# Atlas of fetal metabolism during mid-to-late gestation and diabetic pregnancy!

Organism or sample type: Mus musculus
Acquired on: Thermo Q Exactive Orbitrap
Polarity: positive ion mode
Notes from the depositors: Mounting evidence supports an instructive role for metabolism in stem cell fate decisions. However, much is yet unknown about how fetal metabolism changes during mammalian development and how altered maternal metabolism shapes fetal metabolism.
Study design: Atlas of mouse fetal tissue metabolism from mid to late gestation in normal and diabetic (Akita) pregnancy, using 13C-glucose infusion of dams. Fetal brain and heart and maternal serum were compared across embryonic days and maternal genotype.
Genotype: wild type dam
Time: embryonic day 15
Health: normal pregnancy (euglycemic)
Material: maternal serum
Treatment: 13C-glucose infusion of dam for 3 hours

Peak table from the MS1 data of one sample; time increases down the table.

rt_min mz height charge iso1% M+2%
6.19 162.088 2.2e5 - - -
6.19 204.062 2.1e5 - - -
6.19 117.068 1.6e5 - - -
6.19 279.100 1.2e5 - - -
6.19 133.101 1.1e5 - - -
6.19 160.154 1.1e5 - - -
6.19 871.723 1.0e5 - - -
6.19 134.057 1.0e5 - - -
6.19 116.063 9.4e4 - - -
6.19 171.016 9.4e4 - - -
6.19 182.145 8.9e4 - - -
6.19 969.139 8.8e4 - - -
6.19 133.055 8.0e4 - - -
6.19 363.153 6.2e4 - - -
6.19 873.828 5.8e4 - - -
6.19 797.247 5.6e4 1 49 -
6.19 287.095 4.8e4 - - -
6.19 220.036 4.8e4 - - -
6.19 445.163 4.2e4 - - -
6.19 366.129 3.9e4 - - -
6.19 972.811 3.6e4 - - -
6.19 177.024 3.6e4 - - -
6.19 115.037 3.5e4 - - -
6.19 966.801 2.9e4 - - -
6.19 166.097 1.7e4 - - -
6.24 970.697 3.9e5 1 14 -
6.24 970.141 2.3e5 3 281 -
6.24 160.110 1.8e5 - - -
6.24 968.694 1.7e5 - - -
6.24 393.167 1.5e5 1 22 -
6.24 236.123 1.3e5 - - -
6.24 162.098 1.2e5 - - -
6.24 971.142 1.2e5 - - -
6.24 133.045 1.1e5 - - -
6.24 182.016 1.0e5 - - -
6.24 182.055 1.0e5 - - -
6.24 133.078 9.7e4 - - -
6.24 254.122 9.6e4 - - -
6.24 968.249 9.5e4 3 155 -
6.24 182.090 7.3e4 - - -
6.24 873.627 6.8e4 - - -
6.24 971.477 6.7e4 1 87 43
6.24 162.083 6.2e4 - - -
6.24 160.119 6.0e4 - - -
6.24 972.368 5.1e4 1 53 -
6.24 969.253 4.7e4 - - -
6.24 180.068 3.9e4 - - -
6.24 364.090 3.3e4 - - -
6.24 303.165 3.0e4 - - -
6.24 875.631 3.0e4 - - -
6.24 344.147 2.7e4 - - -
6.24 136.071 2.0e4 - - -
6.24 958.797 1.8e4 - - -
6.24 354.283 1.4e4 - - -
6.29 162.119 2.8e5 - - -
6.29 162.117 2.1e5 - - -
6.29 333.167 2.0e5 1 15 -
6.29 160.156 1.9e5 - - -
6.29 160.078 1.8e5 - - -
6.29 162.121 1.2e5 - - -
6.29 365.172 1.2e5 - - -
6.29 873.427 1.1e5 - - -
6.29 162.126 1.1e5 - - -
6.29 182.109 9.4e4 - - -
6.29 162.101 9.0e4 - - -
6.29 971.254 8.3e4 1 76 -
6.29 968.138 7.8e4 - - -
6.29 161.130 7.2e4 - - -
6.29 971.588 6.2e4 - - -
6.29 871.924 5.1e4 - - -
6.29 175.057 4.5e4 - - -
6.29 231.062 3.7e4 - - -
6.29 122.096 3.1e4 - - -
6.29 107.817 3.1e4 - - -
6.29 169.122 2.5e4 - - -
6.29 111.055 1.9e4 - - -
6.29 171.099 1.8e4 - - -
6.34 970.920 2.1e5 1 14 -
6.34 971.031 1.7e5 1 39 -
6.34 163.109 1.6e5 - - -
6.34 968.806 1.5e5 - - -
6.34 970.030 1.4e5 - - -
6.34 188.034 1.2e5 - - -
6.34 206.044 1.1e5 - - -
6.34 875.031 9.6e4 2 77 -
6.34 876.535 7.8e4 - - -
6.34 175.168 5.6e4 - - -
6.34 213.084 5.0e4 - - -
6.34 244.078 4.8e4 - - -
6.34 871.624 4.4e4 - - -
6.34 175.098 4.3e4 - - -
6.34 225.120 4.3e4 - - -
6.34 873.227 4.3e4 2 136 -
6.34 874.831 4.0e4 - - -
6.34 871.824 3.8e4 - - -
6.34 432.236 3.4e4 - - -
6.34 877.436 3.1e4 - - -
6.34 116.143 3.0e4 - - -
6.34 107.830 2.9e4 - - -
6.34 202.081 2.6e4 - - -
